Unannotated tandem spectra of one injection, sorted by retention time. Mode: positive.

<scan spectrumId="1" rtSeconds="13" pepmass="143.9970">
<msms>
<p x="84.081" RelativeIntensity="44"/>
<p x="84.960" RelativeIntensity="1000"/>
<p x="86.993" RelativeIntensity="88"/>
<p x="99.028" RelativeIntensity="58"/>
<p x="112.021" RelativeIntensity="65"/>
<p x="113.030" RelativeIntensity="271"/>
<p x="117.040" RelativeIntensity="46"/>
<p x="119.920" RelativeIntensity="79"/>
<p x="126.037" RelativeIntensity="47"/>
</msms>
</scan>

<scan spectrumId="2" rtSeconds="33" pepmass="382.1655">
<msms>
<p x="84.960" RelativeIntensity="51"/>
<p x="156.034" RelativeIntensity="91"/>
<p x="174.043" RelativeIntensity="41"/>
<p x="184.028" RelativeIntensity="891"/>
<p x="185.033" RelativeIntensity="60"/>
<p x="202.039" RelativeIntensity="1000"/>
<p x="203.043" RelativeIntensity="135"/>
<p x="220.050" RelativeIntensity="337"/>
<p x="283.096" RelativeIntensity="158"/>
</msms>
</scan>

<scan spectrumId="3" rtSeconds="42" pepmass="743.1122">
<msms>
<p x="105.070" RelativeIntensity="154"/>
<p x="122.097" RelativeIntensity="145"/>
<p x="622.029" RelativeIntensity="1000"/>
<p x="623.034" RelativeIntensity="111"/>
<p x="644.010" RelativeIntensity="222"/>
</msms>
</scan>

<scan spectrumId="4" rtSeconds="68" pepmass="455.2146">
<msms>
<p x="116.071" RelativeIntensity="91"/>
<p x="122.059" RelativeIntensity="65"/>
<p x="129.106" RelativeIntensity="45"/>
<p x="195.077" RelativeIntensity="696"/>
<p x="196.080" RelativeIntensity="71"/>
<p x="223.072" RelativeIntensity="1000"/>
<p x="224.075" RelativeIntensity="147"/>
</msms>
</scan>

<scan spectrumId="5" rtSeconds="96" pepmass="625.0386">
<msms>
<p x="477.989" RelativeIntensity="41"/>
<p x="540.007" RelativeIntensity="116"/>
<p x="622.029" RelativeIntensity="1000"/>
<p x="623.031" RelativeIntensity="168"/>
</msms>
</scan>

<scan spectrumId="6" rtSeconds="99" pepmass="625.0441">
<msms>
<p x="477.991" RelativeIntensity="41"/>
<p x="540.006" RelativeIntensity="107"/>
<p x="622.029" RelativeIntensity="1000"/>
<p x="623.031" RelativeIntensity="162"/>
</msms>
</scan>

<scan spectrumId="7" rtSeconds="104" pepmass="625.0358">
<msms>
<p x="477.989" RelativeIntensity="45"/>
<p x="540.007" RelativeIntensity="108"/>
<p x="622.029" RelativeIntensity="1000"/>
<p x="623.032" RelativeIntensity="175"/>
</msms>
</scan>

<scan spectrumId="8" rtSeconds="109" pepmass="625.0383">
<msms>
<p x="540.006" RelativeIntensity="115"/>
<p x="622.028" RelativeIntensity="1000"/>
<p x="623.031" RelativeIntensity="168"/>
</msms>
</scan>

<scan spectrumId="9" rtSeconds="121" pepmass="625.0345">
<msms>
<p x="540.006" RelativeIntensity="114"/>
<p x="622.029" RelativeIntensity="1000"/>
<p x="623.032" RelativeIntensity="169"/>
</msms>
</scan>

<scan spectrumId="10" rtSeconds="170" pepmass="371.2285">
<msms>
<p x="169.135" RelativeIntensity="59"/>
<p x="187.007" RelativeIntensity="307"/>
<p x="197.128" RelativeIntensity="104"/>
<p x="205.019" RelativeIntensity="893"/>
<p x="214.156" RelativeIntensity="58"/>
<p x="223.027" RelativeIntensity="1000"/>
<p x="224.031" RelativeIntensity="220"/>
<p x="241.038" RelativeIntensity="705"/>
<p x="242.039" RelativeIntensity="76"/>
<p x="259.049" RelativeIntensity="62"/>
</msms>
</scan>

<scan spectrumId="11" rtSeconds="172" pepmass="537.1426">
<msms>
<p x="177.055" RelativeIntensity="135"/>
<p x="187.007" RelativeIntensity="124"/>
<p x="205.018" RelativeIntensity="516"/>
<p x="223.028" RelativeIntensity="1000"/>
<p x="224.033" RelativeIntensity="128"/>
<p x="241.038" RelativeIntensity="802"/>
<p x="242.042" RelativeIntensity="161"/>
<p x="259.050" RelativeIntensity="139"/>
<p x="371.080" RelativeIntensity="388"/>
<p x="389.092" RelativeIntensity="251"/>
</msms>
</scan>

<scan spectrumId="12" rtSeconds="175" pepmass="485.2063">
<msms>
<p x="86.096" RelativeIntensity="47"/>
<p x="116.069" RelativeIntensity="153"/>
<p x="161.072" RelativeIntensity="54"/>
<p x="195.077" RelativeIntensity="723"/>
<p x="223.072" RelativeIntensity="1000"/>
<p x="224.075" RelativeIntensity="198"/>
<p x="232.146" RelativeIntensity="65"/>
<p x="243.081" RelativeIntensity="47"/>
<p x="294.143" RelativeIntensity="125"/>
<p x="322.143" RelativeIntensity="74"/>
</msms>
</scan>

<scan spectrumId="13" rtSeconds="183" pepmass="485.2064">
<msms>
<p x="116.070" RelativeIntensity="103"/>
<p x="195.077" RelativeIntensity="578"/>
<p x="196.081" RelativeIntensity="72"/>
<p x="223.072" RelativeIntensity="1000"/>
<p x="224.076" RelativeIntensity="125"/>
<p x="232.141" RelativeIntensity="42"/>
<p x="294.146" RelativeIntensity="150"/>
<p x="322.141" RelativeIntensity="132"/>
</msms>
</scan>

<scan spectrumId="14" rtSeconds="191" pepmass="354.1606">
<msms>
<p x="95.085" RelativeIntensity="183"/>
<p x="137.082" RelativeIntensity="667"/>
<p x="138.069" RelativeIntensity="47"/>
<p x="138.084" RelativeIntensity="56"/>
<p x="165.077" RelativeIntensity="1000"/>
<p x="166.079" RelativeIntensity="65"/>
<p x="211.028" RelativeIntensity="42"/>
<p x="245.141" RelativeIntensity="41"/>
<p x="354.160" RelativeIntensity="525"/>
</msms>
</scan>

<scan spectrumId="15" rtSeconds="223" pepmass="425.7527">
<msms>
<p x="89.058" RelativeIntensity="705"/>
<p x="133.085" RelativeIntensity="1000"/>
<p x="144.079" RelativeIntensity="228"/>
<p x="177.113" RelativeIntensity="441"/>
<p x="207.053" RelativeIntensity="252"/>
<p x="218.096" RelativeIntensity="176"/>
<p x="233.068" RelativeIntensity="321"/>
<p x="240.110" RelativeIntensity="248"/>
<p x="261.138" RelativeIntensity="174"/>
<p x="277.099" RelativeIntensity="204"/>
</msms>
</scan>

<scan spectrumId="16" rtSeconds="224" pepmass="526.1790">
<msms>
<p x="369.170" RelativeIntensity="48"/>
<p x="387.185" RelativeIntensity="101"/>
<p x="405.200" RelativeIntensity="65"/>
<p x="423.204" RelativeIntensity="44"/>
<p x="485.153" RelativeIntensity="556"/>
<p x="486.159" RelativeIntensity="139"/>
<p x="487.151" RelativeIntensity="57"/>
<p x="503.163" RelativeIntensity="1000"/>
<p x="504.166" RelativeIntensity="267"/>
<p x="505.165" RelativeIntensity="74"/>
</msms>
</scan>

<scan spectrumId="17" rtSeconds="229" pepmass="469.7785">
<msms>
<p x="89.061" RelativeIntensity="123"/>
<p x="133.085" RelativeIntensity="95"/>
<p x="144.078" RelativeIntensity="94"/>
<p x="156.076" RelativeIntensity="55"/>
<p x="177.114" RelativeIntensity="69"/>
<p x="285.161" RelativeIntensity="147"/>
<p x="343.167" RelativeIntensity="183"/>
<p x="344.174" RelativeIntensity="1000"/>
<p x="345.176" RelativeIntensity="245"/>
<p x="468.251" RelativeIntensity="110"/>
</msms>
</scan>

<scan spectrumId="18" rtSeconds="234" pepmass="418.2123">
<msms>
<p x="235.124" RelativeIntensity="42"/>
<p x="294.137" RelativeIntensity="1000"/>
<p x="295.141" RelativeIntensity="300"/>
<p x="296.147" RelativeIntensity="64"/>
<p x="416.317" RelativeIntensity="322"/>
<p x="418.214" RelativeIntensity="55"/>
</msms>
</scan>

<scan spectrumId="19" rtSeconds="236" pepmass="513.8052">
<msms>
<p x="89.060" RelativeIntensity="587"/>
<p x="120.082" RelativeIntensity="192"/>
<p x="124.081" RelativeIntensity="229"/>
<p x="133.087" RelativeIntensity="1000"/>
<p x="177.114" RelativeIntensity="437"/>
<p x="208.067" RelativeIntensity="185"/>
<p x="229.155" RelativeIntensity="273"/>
<p x="319.241" RelativeIntensity="377"/>
<p x="337.252" RelativeIntensity="377"/>
<p x="462.267" RelativeIntensity="448"/>
</msms>
</scan>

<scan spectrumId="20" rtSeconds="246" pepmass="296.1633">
<msms>
<p x="110.057" RelativeIntensity="259"/>
<p x="124.075" RelativeIntensity="1000"/>
<p x="125.082" RelativeIntensity="428"/>
<p x="126.091" RelativeIntensity="264"/>
<p x="136.075" RelativeIntensity="335"/>
<p x="164.071" RelativeIntensity="473"/>
<p x="211.123" RelativeIntensity="603"/>
<p x="225.138" RelativeIntensity="223"/>
<p x="270.135" RelativeIntensity="235"/>
<p x="285.162" RelativeIntensity="722"/>
</msms>
</scan>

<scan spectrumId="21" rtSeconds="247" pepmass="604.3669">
<msms>
<p x="80.055" RelativeIntensity="103"/>
<p x="87.043" RelativeIntensity="103"/>
<p x="89.060" RelativeIntensity="513"/>
<p x="102.067" RelativeIntensity="482"/>
<p x="124.079" RelativeIntensity="134"/>
<p x="133.085" RelativeIntensity="1000"/>
<p x="146.095" RelativeIntensity="124"/>
<p x="155.100" RelativeIntensity="141"/>
<p x="177.112" RelativeIntensity="287"/>
<p x="180.101" RelativeIntensity="80"/>
</msms>
</scan>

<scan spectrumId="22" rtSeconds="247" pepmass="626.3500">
<msms>
<p x="89.059" RelativeIntensity="46"/>
<p x="133.086" RelativeIntensity="110"/>
<p x="144.076" RelativeIntensity="42"/>
<p x="177.112" RelativeIntensity="65"/>
<p x="478.997" RelativeIntensity="40"/>
<p x="541.011" RelativeIntensity="112"/>
<p x="622.026" RelativeIntensity="45"/>
<p x="623.032" RelativeIntensity="1000"/>
<p x="624.033" RelativeIntensity="296"/>
<p x="626.350" RelativeIntensity="312"/>
</msms>
</scan>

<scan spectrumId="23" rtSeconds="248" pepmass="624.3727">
<msms>
<p x="540.007" RelativeIntensity="114"/>
<p x="622.029" RelativeIntensity="1000"/>
</msms>
</scan>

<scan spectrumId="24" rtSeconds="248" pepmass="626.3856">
<msms>
<p x="89.061" RelativeIntensity="110"/>
<p x="133.088" RelativeIntensity="128"/>
<p x="541.014" RelativeIntensity="109"/>
<p x="623.036" RelativeIntensity="1000"/>
<p x="624.039" RelativeIntensity="222"/>
</msms>
</scan>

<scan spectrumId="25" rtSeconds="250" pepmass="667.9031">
<msms>
<p x="89.060" RelativeIntensity="591"/>
<p x="102.069" RelativeIntensity="80"/>
<p x="133.087" RelativeIntensity="1000"/>
<p x="144.078" RelativeIntensity="304"/>
<p x="155.104" RelativeIntensity="89"/>
<p x="166.091" RelativeIntensity="217"/>
<p x="177.114" RelativeIntensity="570"/>
<p x="188.107" RelativeIntensity="100"/>
<p x="221.141" RelativeIntensity="204"/>
<p x="622.034" RelativeIntensity="211"/>
</msms>
</scan>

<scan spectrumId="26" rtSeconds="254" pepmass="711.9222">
<msms>
<p x="89.059" RelativeIntensity="460"/>
<p x="102.066" RelativeIntensity="109"/>
<p x="124.082" RelativeIntensity="167"/>
<p x="133.085" RelativeIntensity="1000"/>
<p x="144.078" RelativeIntensity="381"/>
<p x="155.096" RelativeIntensity="111"/>
<p x="166.089" RelativeIntensity="168"/>
<p x="177.113" RelativeIntensity="539"/>
<p x="188.105" RelativeIntensity="108"/>
<p x="210.116" RelativeIntensity="107"/>
</msms>
</scan>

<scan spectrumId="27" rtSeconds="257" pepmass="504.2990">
<msms>
<p x="89.059" RelativeIntensity="606"/>
<p x="102.068" RelativeIntensity="239"/>
<p x="124.080" RelativeIntensity="181"/>
<p x="131.069" RelativeIntensity="142"/>
<p x="133.085" RelativeIntensity="1000"/>
<p x="137.062" RelativeIntensity="126"/>
<p x="144.079" RelativeIntensity="165"/>
<p x="146.094" RelativeIntensity="148"/>
<p x="174.072" RelativeIntensity="126"/>
<p x="177.112" RelativeIntensity="520"/>
</msms>
</scan>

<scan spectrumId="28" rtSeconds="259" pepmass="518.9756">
<msms>
<p x="89.060" RelativeIntensity="708"/>
<p x="102.068" RelativeIntensity="96"/>
<p x="124.080" RelativeIntensity="252"/>
<p x="133.086" RelativeIntensity="1000"/>
<p x="155.100" RelativeIntensity="136"/>
<p x="166.090" RelativeIntensity="261"/>
<p x="174.070" RelativeIntensity="156"/>
<p x="177.112" RelativeIntensity="498"/>
<p x="301.156" RelativeIntensity="116"/>
<p x="516.233" RelativeIntensity="111"/>
</msms>
</scan>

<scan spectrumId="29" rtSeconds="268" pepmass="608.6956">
<msms>
<p x="73.028" RelativeIntensity="181"/>
<p x="80.053" RelativeIntensity="157"/>
<p x="89.059" RelativeIntensity="663"/>
<p x="102.067" RelativeIntensity="366"/>
<p x="124.079" RelativeIntensity="316"/>
<p x="133.085" RelativeIntensity="1000"/>
<p x="155.098" RelativeIntensity="137"/>
<p x="177.112" RelativeIntensity="421"/>
<p x="180.101" RelativeIntensity="883"/>
<p x="303.168" RelativeIntensity="366"/>
</msms>
</scan>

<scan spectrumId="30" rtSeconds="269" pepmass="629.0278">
<msms>
<p x="89.059" RelativeIntensity="816"/>
<p x="102.066" RelativeIntensity="336"/>
<p x="124.079" RelativeIntensity="237"/>
<p x="133.085" RelativeIntensity="1000"/>
<p x="144.075" RelativeIntensity="211"/>
<p x="146.093" RelativeIntensity="154"/>
<p x="166.089" RelativeIntensity="166"/>
<p x="177.111" RelativeIntensity="645"/>
<p x="188.103" RelativeIntensity="127"/>
<p x="221.137" RelativeIntensity="161"/>
</msms>
</scan>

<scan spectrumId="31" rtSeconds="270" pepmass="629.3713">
<msms>
<p x="87.042" RelativeIntensity="210"/>
<p x="89.057" RelativeIntensity="681"/>
<p x="102.065" RelativeIntensity="210"/>
<p x="124.078" RelativeIntensity="367"/>
<p x="133.083" RelativeIntensity="1000"/>
<p x="144.074" RelativeIntensity="155"/>
<p x="146.091" RelativeIntensity="146"/>
<p x="155.096" RelativeIntensity="156"/>
<p x="177.108" RelativeIntensity="467"/>
<p x="329.138" RelativeIntensity="168"/>
</msms>
</scan>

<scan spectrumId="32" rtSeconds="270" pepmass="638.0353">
<msms>
<p x="87.042" RelativeIntensity="146"/>
<p x="89.058" RelativeIntensity="590"/>
<p x="102.065" RelativeIntensity="255"/>
<p x="124.078" RelativeIntensity="345"/>
<p x="133.083" RelativeIntensity="1000"/>
<p x="144.075" RelativeIntensity="89"/>
<p x="146.091" RelativeIntensity="125"/>
<p x="155.097" RelativeIntensity="94"/>
<p x="177.109" RelativeIntensity="526"/>
<p x="221.134" RelativeIntensity="132"/>
</msms>
</scan>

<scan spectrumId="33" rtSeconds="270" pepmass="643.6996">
<msms>
<p x="87.042" RelativeIntensity="82"/>
<p x="89.058" RelativeIntensity="536"/>
<p x="102.066" RelativeIntensity="284"/>
<p x="124.077" RelativeIntensity="228"/>
<p x="131.067" RelativeIntensity="87"/>
<p x="133.083" RelativeIntensity="1000"/>
<p x="144.074" RelativeIntensity="254"/>
<p x="166.087" RelativeIntensity="225"/>
<p x="177.108" RelativeIntensity="655"/>
<p x="221.132" RelativeIntensity="134"/>
</msms>
</scan>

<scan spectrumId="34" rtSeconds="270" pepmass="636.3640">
<msms>
<p x="80.051" RelativeIntensity="182"/>
<p x="87.042" RelativeIntensity="159"/>
<p x="89.057" RelativeIntensity="577"/>
<p x="102.065" RelativeIntensity="398"/>
<p x="124.079" RelativeIntensity="248"/>
<p x="133.083" RelativeIntensity="1000"/>
<p x="134.086" RelativeIntensity="101"/>
<p x="146.091" RelativeIntensity="165"/>
<p x="155.096" RelativeIntensity="120"/>
<p x="177.108" RelativeIntensity="370"/>
</msms>
</scan>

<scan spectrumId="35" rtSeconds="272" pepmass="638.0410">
<msms>
<p x="73.029" RelativeIntensity="113"/>
<p x="89.058" RelativeIntensity="582"/>
<p x="102.065" RelativeIntensity="251"/>
<p x="124.079" RelativeIntensity="275"/>
<p x="133.084" RelativeIntensity="1000"/>
<p x="134.087" RelativeIntensity="112"/>
<p x="146.091" RelativeIntensity="168"/>
<p x="155.098" RelativeIntensity="143"/>
<p x="177.110" RelativeIntensity="323"/>
<p x="355.261" RelativeIntensity="122"/>
</msms>
</scan>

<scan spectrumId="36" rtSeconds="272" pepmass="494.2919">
<msms>
<p x="73.027" RelativeIntensity="314"/>
<p x="89.058" RelativeIntensity="712"/>
<p x="102.065" RelativeIntensity="288"/>
<p x="124.080" RelativeIntensity="278"/>
<p x="133.084" RelativeIntensity="877"/>
<p x="177.109" RelativeIntensity="259"/>
<p x="429.224" RelativeIntensity="354"/>
<p x="447.232" RelativeIntensity="1000"/>
<p x="465.244" RelativeIntensity="676"/>
<p x="483.254" RelativeIntensity="431"/>
</msms>
</scan>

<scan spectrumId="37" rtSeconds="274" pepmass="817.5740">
<msms>
<p x="337.252" RelativeIntensity="66"/>
<p x="355.260" RelativeIntensity="1000"/>
<p x="356.264" RelativeIntensity="295"/>
<p x="373.271" RelativeIntensity="411"/>
<p x="374.274" RelativeIntensity="112"/>
</msms>
</scan>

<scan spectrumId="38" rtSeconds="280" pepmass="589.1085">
<msms>
<p x="73.029" RelativeIntensity="147"/>
<p x="80.055" RelativeIntensity="174"/>
<p x="87.044" RelativeIntensity="105"/>
<p x="89.060" RelativeIntensity="688"/>
<p x="102.068" RelativeIntensity="341"/>
<p x="124.082" RelativeIntensity="295"/>
<p x="133.087" RelativeIntensity="1000"/>
<p x="144.077" RelativeIntensity="92"/>
<p x="146.095" RelativeIntensity="145"/>
<p x="177.113" RelativeIntensity="367"/>
</msms>
</scan>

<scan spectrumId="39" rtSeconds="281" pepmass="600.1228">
<msms>
<p x="73.029" RelativeIntensity="155"/>
<p x="80.055" RelativeIntensity="167"/>
<p x="87.045" RelativeIntensity="120"/>
<p x="89.061" RelativeIntensity="724"/>
<p x="102.069" RelativeIntensity="346"/>
<p x="124.083" RelativeIntensity="296"/>
<p x="133.088" RelativeIntensity="1000"/>
<p x="146.095" RelativeIntensity="171"/>
<p x="155.102" RelativeIntensity="114"/>
<p x="177.115" RelativeIntensity="362"/>
</msms>
</scan>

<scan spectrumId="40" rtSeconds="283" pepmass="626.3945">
<msms>
<p x="89.062" RelativeIntensity="408"/>
<p x="102.069" RelativeIntensity="169"/>
<p x="124.084" RelativeIntensity="179"/>
<p x="133.089" RelativeIntensity="624"/>
<p x="144.080" RelativeIntensity="96"/>
<p x="146.097" RelativeIntensity="108"/>
<p x="177.116" RelativeIntensity="297"/>
<p x="541.022" RelativeIntensity="99"/>
<p x="623.045" RelativeIntensity="1000"/>
<p x="624.049" RelativeIntensity="291"/>
</msms>
</scan>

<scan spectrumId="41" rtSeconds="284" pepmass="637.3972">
<msms>
<p x="73.030" RelativeIntensity="137"/>
<p x="87.046" RelativeIntensity="121"/>
<p x="89.062" RelativeIntensity="562"/>
<p x="102.070" RelativeIntensity="237"/>
<p x="124.083" RelativeIntensity="284"/>
<p x="133.089" RelativeIntensity="1000"/>
<p x="144.080" RelativeIntensity="146"/>
<p x="146.097" RelativeIntensity="173"/>
<p x="177.116" RelativeIntensity="406"/>
<p x="221.143" RelativeIntensity="139"/>
</msms>
</scan>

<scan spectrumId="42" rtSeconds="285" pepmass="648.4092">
<msms>
<p x="73.030" RelativeIntensity="148"/>
<p x="87.046" RelativeIntensity="134"/>
<p x="89.061" RelativeIntensity="641"/>
<p x="102.070" RelativeIntensity="239"/>
<p x="124.084" RelativeIntensity="306"/>
<p x="133.089" RelativeIntensity="1000"/>
<p x="144.081" RelativeIntensity="141"/>
<p x="146.097" RelativeIntensity="145"/>
<p x="155.103" RelativeIntensity="140"/>
<p x="177.116" RelativeIntensity="532"/>
</msms>
</scan>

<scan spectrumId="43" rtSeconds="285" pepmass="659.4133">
<msms>
<p x="87.046" RelativeIntensity="110"/>
<p x="89.062" RelativeIntensity="646"/>
<p x="102.070" RelativeIntensity="342"/>
<p x="124.083" RelativeIntensity="414"/>
<p x="133.089" RelativeIntensity="1000"/>
<p x="144.080" RelativeIntensity="175"/>
<p x="146.097" RelativeIntensity="156"/>
<p x="166.094" RelativeIntensity="195"/>
<p x="177.116" RelativeIntensity="502"/>
<p x="221.144" RelativeIntensity="125"/>
</msms>
</scan>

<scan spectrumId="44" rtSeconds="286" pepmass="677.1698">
<msms>
<p x="73.029" RelativeIntensity="100"/>
<p x="87.045" RelativeIntensity="102"/>
<p x="89.061" RelativeIntensity="581"/>
<p x="102.069" RelativeIntensity="326"/>
<p x="124.082" RelativeIntensity="347"/>
<p x="133.088" RelativeIntensity="1000"/>
<p x="144.080" RelativeIntensity="92"/>
<p x="146.096" RelativeIntensity="149"/>
<p x="155.102" RelativeIntensity="115"/>
<p x="177.115" RelativeIntensity="436"/>
</msms>
</scan>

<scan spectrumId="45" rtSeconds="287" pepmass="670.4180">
<msms>
<p x="73.030" RelativeIntensity="162"/>
<p x="89.061" RelativeIntensity="632"/>
<p x="102.069" RelativeIntensity="375"/>
<p x="124.083" RelativeIntensity="312"/>
<p x="133.088" RelativeIntensity="1000"/>
<p x="144.079" RelativeIntensity="255"/>
<p x="146.096" RelativeIntensity="192"/>
<p x="166.093" RelativeIntensity="220"/>
<p x="177.115" RelativeIntensity="629"/>
<p x="221.142" RelativeIntensity="246"/>
</msms>
</scan>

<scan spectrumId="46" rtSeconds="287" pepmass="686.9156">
<msms>
<p x="80.056" RelativeIntensity="135"/>
<p x="87.045" RelativeIntensity="143"/>
<p x="89.061" RelativeIntensity="629"/>
<p x="102.069" RelativeIntensity="309"/>
<p x="124.083" RelativeIntensity="358"/>
<p x="133.088" RelativeIntensity="1000"/>
<p x="144.079" RelativeIntensity="122"/>
<p x="146.096" RelativeIntensity="208"/>
<p x="155.101" RelativeIntensity="153"/>
<p x="177.115" RelativeIntensity="507"/>
</msms>
</scan>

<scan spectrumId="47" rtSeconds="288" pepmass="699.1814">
<msms>
<p x="73.029" RelativeIntensity="121"/>
<p x="80.055" RelativeIntensity="142"/>
<p x="87.045" RelativeIntensity="186"/>
<p x="89.061" RelativeIntensity="673"/>
<p x="102.069" RelativeIntensity="357"/>
<p x="124.082" RelativeIntensity="343"/>
<p x="133.088" RelativeIntensity="1000"/>
<p x="146.095" RelativeIntensity="193"/>
<p x="155.102" RelativeIntensity="127"/>
<p x="177.114" RelativeIntensity="434"/>
</msms>
</scan>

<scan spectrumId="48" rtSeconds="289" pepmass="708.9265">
<msms>
<p x="80.055" RelativeIntensity="127"/>
<p x="87.045" RelativeIntensity="152"/>
<p x="89.061" RelativeIntensity="621"/>
<p x="102.069" RelativeIntensity="373"/>
<p x="124.082" RelativeIntensity="393"/>
<p x="133.088" RelativeIntensity="1000"/>
<p x="146.096" RelativeIntensity="214"/>
<p x="155.101" RelativeIntensity="132"/>
<p x="177.115" RelativeIntensity="428"/>
<p x="221.141" RelativeIntensity="111"/>
</msms>
</scan>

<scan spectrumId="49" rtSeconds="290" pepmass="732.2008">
<msms>
<p x="80.055" RelativeIntensity="111"/>
<p x="87.045" RelativeIntensity="115"/>
<p x="89.061" RelativeIntensity="596"/>
<p x="102.069" RelativeIntensity="327"/>
<p x="124.082" RelativeIntensity="309"/>
<p x="133.088" RelativeIntensity="1000"/>
<p x="146.096" RelativeIntensity="190"/>
<p x="155.101" RelativeIntensity="120"/>
<p x="177.115" RelativeIntensity="476"/>
<p x="221.141" RelativeIntensity="101"/>
</msms>
</scan>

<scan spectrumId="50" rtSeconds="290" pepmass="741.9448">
<msms>
<p x="80.055" RelativeIntensity="102"/>
<p x="87.045" RelativeIntensity="133"/>
<p x="89.061" RelativeIntensity="539"/>
<p x="102.069" RelativeIntensity="315"/>
<p x="124.082" RelativeIntensity="325"/>
<p x="133.088" RelativeIntensity="1000"/>
<p x="146.096" RelativeIntensity="179"/>
<p x="155.101" RelativeIntensity="138"/>
<p x="177.115" RelativeIntensity="435"/>
<p x="221.141" RelativeIntensity="105"/>
</msms>
</scan>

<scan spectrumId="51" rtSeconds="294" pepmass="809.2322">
<msms>
<p x="80.054" RelativeIntensity="109"/>
<p x="87.043" RelativeIntensity="147"/>
<p x="89.059" RelativeIntensity="622"/>
<p x="102.067" RelativeIntensity="258"/>
<p x="124.080" RelativeIntensity="348"/>
<p x="133.085" RelativeIntensity="1000"/>
<p x="146.093" RelativeIntensity="169"/>
<p x="155.098" RelativeIntensity="107"/>
<p x="177.111" RelativeIntensity="451"/>
<p x="221.137" RelativeIntensity="120"/>
</msms>
</scan>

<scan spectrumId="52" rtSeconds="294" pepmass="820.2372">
<msms>
<p x="87.044" RelativeIntensity="136"/>
<p x="89.059" RelativeIntensity="496"/>
<p x="102.067" RelativeIntensity="258"/>
<p x="124.080" RelativeIntensity="321"/>
<p x="133.085" RelativeIntensity="1000"/>
<p x="144.076" RelativeIntensity="121"/>
<p x="146.093" RelativeIntensity="158"/>
<p x="155.098" RelativeIntensity="138"/>
<p x="177.111" RelativeIntensity="481"/>
<p x="221.136" RelativeIntensity="135"/>
</msms>
</scan>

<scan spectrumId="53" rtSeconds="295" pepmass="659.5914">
<msms>
<p x="73.028" RelativeIntensity="164"/>
<p x="80.054" RelativeIntensity="164"/>
<p x="87.043" RelativeIntensity="149"/>
<p x="89.059" RelativeIntensity="684"/>
<p x="102.067" RelativeIntensity="366"/>
<p x="124.080" RelativeIntensity="400"/>
<p x="133.085" RelativeIntensity="1000"/>
<p x="146.092" RelativeIntensity="180"/>
<p x="155.098" RelativeIntensity="107"/>
<p x="177.111" RelativeIntensity="435"/>
</msms>
</scan>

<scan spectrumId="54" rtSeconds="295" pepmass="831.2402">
<msms>
<p x="87.043" RelativeIntensity="150"/>
<p x="89.059" RelativeIntensity="549"/>
<p x="102.067" RelativeIntensity="275"/>
<p x="124.080" RelativeIntensity="341"/>
<p x="133.085" RelativeIntensity="1000"/>
<p x="146.093" RelativeIntensity="228"/>
<p x="155.098" RelativeIntensity="138"/>
<p x="166.090" RelativeIntensity="109"/>
<p x="177.111" RelativeIntensity="535"/>
<p x="221.137" RelativeIntensity="122"/>
</msms>
</scan>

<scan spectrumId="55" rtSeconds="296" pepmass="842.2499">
<msms>
<p x="87.043" RelativeIntensity="128"/>
<p x="89.059" RelativeIntensity="545"/>
<p x="102.066" RelativeIntensity="199"/>
<p x="124.080" RelativeIntensity="308"/>
<p x="131.069" RelativeIntensity="102"/>
<p x="133.085" RelativeIntensity="1000"/>
<p x="146.092" RelativeIntensity="195"/>
<p x="155.098" RelativeIntensity="128"/>
<p x="177.111" RelativeIntensity="522"/>
<p x="221.136" RelativeIntensity="129"/>
</msms>
</scan>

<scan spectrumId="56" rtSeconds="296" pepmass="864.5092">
<msms>
<p x="87.043" RelativeIntensity="137"/>
<p x="89.059" RelativeIntensity="516"/>
<p x="102.066" RelativeIntensity="208"/>
<p x="124.079" RelativeIntensity="301"/>
<p x="133.084" RelativeIntensity="1000"/>
<p x="146.093" RelativeIntensity="200"/>
<p x="155.097" RelativeIntensity="174"/>
<p x="166.089" RelativeIntensity="127"/>
<p x="177.110" RelativeIntensity="553"/>
<p x="221.137" RelativeIntensity="145"/>
</msms>
</scan>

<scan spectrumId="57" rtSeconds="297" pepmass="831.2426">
<msms>
<p x="87.043" RelativeIntensity="207"/>
<p x="89.059" RelativeIntensity="512"/>
<p x="102.066" RelativeIntensity="275"/>
<p x="117.090" RelativeIntensity="121"/>
<p x="124.080" RelativeIntensity="238"/>
<p x="133.084" RelativeIntensity="1000"/>
<p x="146.093" RelativeIntensity="207"/>
<p x="155.098" RelativeIntensity="125"/>
<p x="177.111" RelativeIntensity="450"/>
<p x="221.137" RelativeIntensity="160"/>
</msms>
</scan>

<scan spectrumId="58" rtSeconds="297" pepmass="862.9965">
<msms>
<p x="87.043" RelativeIntensity="139"/>
<p x="89.059" RelativeIntensity="494"/>
<p x="102.067" RelativeIntensity="254"/>
<p x="124.080" RelativeIntensity="363"/>
<p x="133.085" RelativeIntensity="1000"/>
<p x="146.093" RelativeIntensity="219"/>
<p x="155.098" RelativeIntensity="156"/>
<p x="166.089" RelativeIntensity="107"/>
<p x="177.111" RelativeIntensity="500"/>
<p x="221.136" RelativeIntensity="149"/>
</msms>
</scan>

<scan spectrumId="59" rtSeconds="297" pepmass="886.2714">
<msms>
<p x="87.043" RelativeIntensity="140"/>
<p x="89.058" RelativeIntensity="540"/>
<p x="102.066" RelativeIntensity="181"/>
<p x="124.079" RelativeIntensity="285"/>
<p x="133.084" RelativeIntensity="1000"/>
<p x="144.075" RelativeIntensity="139"/>
<p x="146.092" RelativeIntensity="193"/>
<p x="155.097" RelativeIntensity="128"/>
<p x="177.110" RelativeIntensity="467"/>
<p x="221.135" RelativeIntensity="131"/>
</msms>
</scan>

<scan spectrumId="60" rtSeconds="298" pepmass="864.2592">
<msms>
<p x="87.042" RelativeIntensity="114"/>
<p x="89.058" RelativeIntensity="459"/>
<p x="102.065" RelativeIntensity="198"/>
<p x="124.079" RelativeIntensity="235"/>
<p x="133.084" RelativeIntensity="1000"/>
<p x="146.092" RelativeIntensity="264"/>
<p x="155.097" RelativeIntensity="138"/>
<p x="166.088" RelativeIntensity="134"/>
<p x="177.110" RelativeIntensity="537"/>
<p x="221.136" RelativeIntensity="122"/>
</msms>
</scan>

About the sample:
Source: Acinonyx jubatus
Mass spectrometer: maXis
Study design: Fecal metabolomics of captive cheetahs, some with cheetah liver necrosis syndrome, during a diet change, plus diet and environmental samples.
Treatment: Special Beef diet
Material: feces
Health: unhealthy (liver necrosis syndrome or other condition)
Project: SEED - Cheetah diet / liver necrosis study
